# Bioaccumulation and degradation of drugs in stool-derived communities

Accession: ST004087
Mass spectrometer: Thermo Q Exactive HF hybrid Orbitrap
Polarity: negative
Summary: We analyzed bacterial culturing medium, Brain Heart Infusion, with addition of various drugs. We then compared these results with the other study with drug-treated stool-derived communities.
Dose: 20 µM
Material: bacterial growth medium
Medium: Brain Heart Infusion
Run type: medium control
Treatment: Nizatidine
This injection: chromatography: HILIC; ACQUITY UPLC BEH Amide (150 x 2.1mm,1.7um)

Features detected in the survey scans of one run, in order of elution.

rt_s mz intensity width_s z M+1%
199 242.944 1.3e5 18 - -
199 190.970 3.4e5 2 - -
200 131.090 1.9e5 18 - -
200 111.008 6.6e5 5 - -
201 116.928 1.0e6 5 - -
201 180.973 3.2e5 34 - -
202 289.937 2.0e5 20 - -
202 96.969 1.2e6 3 - -
203 116.928 1.2e6 2 - -
203 87.008 2.6e5 2 - -
204 190.969 2.2e5 4 - -
204 112.962 1.5e5 10 - -
205 68.995 9.8e5 27 - -
205 118.050 5.8e5 6 - -
205 89.024 5.4e5 26 - -
205 113.007 1.9e5 4 - -
206 124.040 2.7e5 24 - -
206 190.972 2.5e5 4 - -
207 96.969 1.2e6 5 - -
207 191.065 1.6e5 2 - -
207 113.006 1.4e5 2 - -
207 112.963 1.8e5 4 - -
208 273.943 1.8e5 18 1 15
209 118.050 5.3e5 2 - -
211 96.969 1.2e6 2 - -
211 100.933 1.0e6 5 - -
211 171.910 3.8e5 16 - -
212 118.050 5.2e5 12 - -
212 111.008 3.4e5 5 - -
213 61.987 8.9e5 5 - -
213 99.925 2.8e5 13 - -
213 100.933 1.3e6 5 - -
213 144.923 8.1e5 20 - -
213 173.926 4.4e5 46 - -
214 115.920 1.3e6 10 - -
214 299.919 2.5e5 26 - -
214 96.969 1.1e6 4 - -
214 196.894 3.0e5 39 - -
217 96.969 1.1e6 1 - -
217 117.928 3.4e5 22 - -
217 115.920 1.2e6 1 - -
218 100.933 1.1e6 1 - -
218 96.969 1.1e6 2 - -
218 61.987 8.9e5 3 - -
220 164.956 3.1e5 36 - -
221 113.007 1.9e5 3 - -
221 100.933 9.9e5 3 - -
221 111.008 2.0e5 3 - -
221 112.962 1.5e5 2 - -
221 96.969 1.0e6 6 - -
223 61.987 8.9e5 4 - -
223 112.963 1.8e5 7 - -
223 146.965 7.4e5 21 - -
223 129.975 1.6e5 16 - -
224 118.050 4.5e5 1 - -
224 111.008 1.7e5 4 - -
224 61.987 9.1e5 2 - -
224 197.963 5.7e5 21 - -
226 129.975 1.7e5 3 - -
227 113.008 1.8e5 5 - -
227 100.933 1.3e6 1 - -
227 115.920 1.2e6 4 - -
227 144.923 7.8e5 1 - -
227 181.947 1.4e5 20 - -
227 201.906 1.4e5 17 - -
